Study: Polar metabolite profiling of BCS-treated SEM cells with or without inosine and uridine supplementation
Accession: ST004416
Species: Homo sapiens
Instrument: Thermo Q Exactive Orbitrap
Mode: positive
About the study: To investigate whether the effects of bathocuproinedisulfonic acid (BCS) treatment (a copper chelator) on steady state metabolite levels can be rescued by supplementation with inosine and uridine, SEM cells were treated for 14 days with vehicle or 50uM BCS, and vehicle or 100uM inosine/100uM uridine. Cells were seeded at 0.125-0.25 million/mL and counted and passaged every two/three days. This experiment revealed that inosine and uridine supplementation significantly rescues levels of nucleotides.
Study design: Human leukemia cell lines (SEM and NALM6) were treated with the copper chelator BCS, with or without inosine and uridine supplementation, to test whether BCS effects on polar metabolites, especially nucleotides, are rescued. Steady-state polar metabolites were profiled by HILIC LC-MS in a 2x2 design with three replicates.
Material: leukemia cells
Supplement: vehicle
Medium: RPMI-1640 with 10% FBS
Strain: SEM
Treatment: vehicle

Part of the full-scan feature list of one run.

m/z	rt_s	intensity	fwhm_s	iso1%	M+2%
378.139	377	5.1e6	18	15	2
261.060	377	2.5e6	20	11	26
279.071	377	1.9e6	17	14	-
156.074	377	8.9e5	14	-	-
263.076	378	8.9e7	18	11	2
245.065	378	2.9e7	18	12	2
182.081	378	2.1e7	17	10	1
136.076	378	6.0e6	17	8	-
174.085	378	5.5e6	18	-	-
165.055	378	5.4e6	17	9	-
145.100	378	5.2e6	13	-	-
115.039	378	4.5e6	18	7	-
123.044	378	1.7e6	17	10	-
382.134	378	1.2e6	24	14	-
289.072	378	8.6e5	24	-	-
192.108	380	2.4e7	17	-	-
285.058	380	4.3e6	25	11	-
146.118	380	3.5e6	27	8	-
444.149	380	2.4e6	14	21	-
197.044	380	1.5e6	17	10	-
225.072	381	6.5e6	22	-	-
454.177	381	2.6e6	13	12	-
191.105	381	1.8e6	15	-	-
188.101	381	1.8e6	17	-	-
162.112	382	1.3e7	23	7	-
190.035	382	6.3e6	22	7	-
208.045	382	4.2e6	22	6	-
128.071	382	1.7e6	24	8	104
227.055	382	1.4e6	21	13	-
127.076	382	1.1e6	16	-	-
389.118	382	9.7e5	13	-	-
144.029	383	1.8e6	21	-	-
399.146	383	9.8e5	15	-	-
230.027	387	5.2e6	27	7	-
307.065	387	3.2e6	21	12	-
461.358	387	9.7e5	112	-	-
289.055	391	1.2e6	29	17	-
234.097	391	9.8e5	47	-	-
175.108	395	2.4e6	19	-	-
166.053	399	3.0e6	20	6	5
172.067	402	2.0e6	21	-	-
204.087	402	9.9e5	19	-	-
269.039	407	2.5e6	15	7	-
247.057	409	6.9e6	16	6	-
203.066	409	2.3e6	23	7	-
252.107	410	1.2e6	50	-	-
104.071	412	1.7e6	34	-	-
323.012	413	4.5e6	15	8	9
319.005	413	1.8e6	15	12	11
236.076	414	1.0e6	16	10	-
326.088	414	8.5e5	16	-	-
250.092	416	1.9e6	36	-	-
192.050	417	2.4e7	24	7	1
122.081	418	6.6e6	21	5	-
171.113	418	1.1e6	112	-	-
293.097	418	9.4e5	24	12	-
202.035	426	8.6e5	16	-	-
74.096	427	1.6e6	41	5	-
205.068	429	8.8e5	21	-	-
214.032	433	1.6e6	32	7	-
144.982	433	1.5e6	24	5	-
232.043	434	3.2e6	26	-	-
104.107	436	3.0e6	9	-	-
132.076	438	3.4e6	5	-	-
291.068	438	8.4e5	36	13	-
130.159	439	2.5e6	41	-	-
86.060	441	2.3e6	7	-	-
104.107	443	5.4e6	7	-	-
130.159	443	2.8e6	3	-	-
441.162	445	2.3e7	14	21	3
122.096	445	1.6e6	102	-	-
132.059	445	9.1e5	18	-	-
118.086	446	6.7e6	89	-	-
280.092	446	1.5e6	15	12	-
219.097	446	9.5e5	23	-	-
412.117	449	3.9e6	10	14	-
666.131	449	1.1e6	15	-	-
122.081	449	1.1e6	17	-	-
258.219	449	9.0e5	20	-	-
411.120	449	8.6e5	10	-	-
296.131	449	8.6e5	114	-	-
116.071	450	7.8e6	6	-	-
102.055	450	4.1e6	5	-	-
132.024	450	1.4e6	11	-	-
259.107	450	1.1e6	22	-	-
258.110	451	2.9e8	21	9	1
130.159	451	2.9e6	29	9	-
132.060	451	2.3e6	11	-	-
114.055	451	2.2e6	21	-	-
362.083	451	2.1e6	13	12	-
132.070	451	1.8e6	23	-	-
125.000	451	1.6e6	21	-	-
132.106	451	1.3e6	20	-	-
125.076	453	8.2e6	9	-	-
133.063	453	1.2e6	21	-	-
442.128	453	8.4e5	14	-	-
132.066	454	2.9e8	16	6	-
132.076	454	4.2e7	15	5	1
86.060	454	8.6e6	15	5	-
258.124	454	1.9e6	20	-	-
258.099	454	1.8e6	18	-	-
129.066	454	1.5e6	8	-	-
133.069	455	1.7e7	22	2	-
102.055	455	5.7e6	15	4	-
233.077	455	3.3e6	15	-	-
184.073	455	1.5e6	25	-	-
285.046	455	1.5e6	15	-	-
393.049	455	1.2e6	16	-	-
147.029	455	1.1e6	13	-	-
120.065	456	2.7e7	14	4	1
104.107	456	7.1e6	8	6	-
338.341	456	5.5e6	20	-	-
446.053	456	3.3e6	15	6	59
74.060	456	2.3e6	20	-	-
499.056	456	2.0e6	16	-	-
501.053	456	1.6e6	15	-	-
342.043	456	1.6e6	16	-	-
719.057	456	1.5e6	16	-	-
258.121	456	1.2e6	21	-	-
170.058	457	2.2e7	6	-	-
116.071	457	1.7e7	7	-	-
174.040	457	1.4e7	11	6	1
118.086	457	7.6e6	31	-	-
247.092	457	4.6e6	8	-	-
709.071	457	3.6e6	15	-	-
165.087	457	3.5e6	5	-	-
249.108	457	3.4e6	5	-	-
185.092	457	3.0e6	8	-	-
225.072	457	2.2e6	17	-	-
190.035	457	2.0e6	20	-	-
231.097	457	1.8e6	5	-	-
132.071	457	1.7e6	6	-	-
208.045	457	1.6e6	20	-	-
293.097	457	1.3e6	5	-	-
166.071	457	1.2e6	8	-	-
354.083	457	1.1e6	9	-	-
442.059	457	1.1e6	15	-	-
278.087	457	8.7e5	17	-	-
711.068	458	6.6e6	15	-	-
338.049	458	4.5e6	16	-	-
147.076	458	3.9e6	14	-	-
340.047	458	3.9e6	16	-	-
717.060	458	3.8e6	15	-	-
444.056	458	2.6e6	17	-	-
307.065	458	2.0e6	18	12	-
129.066	458	1.9e6	11	-	-
213.098	458	1.6e6	23	-	-
391.052	458	1.5e6	14	-	-
177.043	458	1.5e6	15	-	-
393.102	458	1.2e6	14	17	-
342.102	458	1.0e6	16	-	-
450.047	458	8.4e5	15	-	-
125.076	459	9.0e6	11	-	-
713.065	459	8.0e6	15	10	80
210.061	459	3.7e6	14	6	-
189.037	459	3.1e6	9	5	-
336.052	459	2.4e6	16	-	-
319.063	459	1.8e6	17	16	-
497.059	459	1.7e6	15	-	-
146.045	459	1.6e6	15	-	-
149.044	459	1.4e6	8	-	-
179.040	459	1.4e6	15	-	-
261.060	459	1.4e6	15	-	-
314.107	459	1.4e6	14	-	-
410.073	459	1.3e6	22	17	-
347.058	459	1.2e6	22	-	-
296.097	459	1.2e6	14	-	-
707.074	459	9.7e5	14	-	-
287.043	459	9.4e5	14	-	-
129.018	459	9.1e5	13	-	-
288.055	459	8.7e5	8	-	-
120.065	461	2.5e7	7	-	-
192.050	461	1.2e7	18	7	-
203.066	461	5.2e6	13	7	-
334.090	461	2.4e6	23	-	-
177.039	461	2.1e6	11	-	-
107.065	461	1.4e6	20	-	-
156.029	461	1.3e6	14	-	-
339.344	461	1.2e6	24	-	-
78.067	461	1.1e6	16	-	-
214.091	461	1.1e6	24	-	-
185.056	461	9.3e5	14	-	-
283.049	461	8.7e5	15	-	-
212.095	462	2.2e7	25	-	-
104.107	462	7.3e6	9	-	-
94.062	462	3.9e6	15	-	-
332.561	462	3.9e6	7	26	-
209.077	462	2.0e6	21	12	-
355.068	462	1.8e6	24	12	-
123.055	462	9.3e5	23	-	-
170.058	463	3.8e7	12	5	1
90.055	463	1.3e7	16	4	-
348.070	463	4.9e6	13	13	-
136.062	463	8.6e5	40	-	-
84.044	473	7.5e6	7	-	-
126.022	473	8.8e5	5	-	-
101.071	474	3.0e6	7	-	-
437.092	474	1.4e6	23	20	-
664.116	476	6.5e6	23	27	-
171.076	476	5.1e6	7	-	-
